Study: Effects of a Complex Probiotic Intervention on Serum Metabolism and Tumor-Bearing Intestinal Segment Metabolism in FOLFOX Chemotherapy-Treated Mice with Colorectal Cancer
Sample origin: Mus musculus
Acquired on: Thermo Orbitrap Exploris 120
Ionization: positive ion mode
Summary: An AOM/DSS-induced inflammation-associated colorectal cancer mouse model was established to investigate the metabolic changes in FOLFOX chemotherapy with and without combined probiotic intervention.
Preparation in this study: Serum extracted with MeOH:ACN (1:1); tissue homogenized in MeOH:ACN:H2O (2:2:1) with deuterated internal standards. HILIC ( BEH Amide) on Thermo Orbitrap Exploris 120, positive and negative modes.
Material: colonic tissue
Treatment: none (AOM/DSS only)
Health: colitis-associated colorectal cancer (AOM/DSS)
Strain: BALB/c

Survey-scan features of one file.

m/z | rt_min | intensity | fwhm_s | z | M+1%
366.081 | 1.29 | 1.6e5 | 3 | - | -
343.005 | 1.29 | 1.5e5 | 7 | - | -
368.078 | 1.29 | 1.3e5 | 3 | - | -
345.002 | 1.29 | 1.2e5 | 3 | - | -
551.320 | 1.29 | 1.2e5 | 4 | - | -
724.012 | 1.29 | 1.1e5 | 5 | - | -
207.072 | 1.29 | 1.1e5 | 5 | - | -
197.973 | 1.29 | 1.0e5 | 3 | - | -
295.066 | 1.30 | 1.1e6 | 4 | - | -
504.404 | 1.30 | 5.8e5 | 5 | 1 | 36
129.066 | 1.30 | 5.2e5 | 8 | - | -
210.135 | 1.30 | 4.9e5 | 9 | - | -
156.984 | 1.30 | 4.8e5 | 11 | - | -
311.040 | 1.30 | 4.4e5 | 4 | - | -
248.124 | 1.30 | 4.4e5 | 3 | - | -
724.527 | 1.30 | 3.4e5 | 21 | - | -
466.389 | 1.30 | 2.9e5 | 5 | 1 | 27
257.062 | 1.30 | 2.8e5 | 3 | - | -
750.542 | 1.30 | 2.8e5 | 21 | 1 | 59
748.527 | 1.30 | 2.4e5 | 22 | 1 | 58
286.079 | 1.30 | 2.4e5 | 5 | - | -
752.558 | 1.30 | 2.4e5 | 21 | - | -
183.100 | 1.30 | 2.3e5 | 6 | - | -
740.085 | 1.30 | 2.2e5 | 5 | - | -
282.982 | 1.30 | 2.2e5 | 7 | - | -
152.022 | 1.30 | 2.0e5 | 5 | - | -
251.995 | 1.30 | 2.0e5 | 6 | - | -
358.979 | 1.30 | 1.9e5 | 4 | - | -
506.420 | 1.30 | 1.9e5 | 6 | 1 | 37
558.319 | 1.30 | 1.9e5 | 6 | - | -
760.029 | 1.30 | 1.8e5 | 3 | - | -
100.076 | 1.30 | 1.8e5 | 31 | - | -
774.542 | 1.30 | 1.7e5 | 20 | - | -
484.436 | 1.30 | 1.7e5 | 8 | 1 | 39
805.553 | 1.30 | 1.6e5 | 19 | - | -
415.208 | 1.30 | 1.5e5 | 5 | - | -
175.999 | 1.30 | 1.4e5 | 6 | - | -
764.522 | 1.30 | 1.3e5 | 20 | - | -
588.314 | 1.30 | 1.3e5 | 3 | - | -
160.024 | 1.30 | 1.2e5 | 6 | - | -
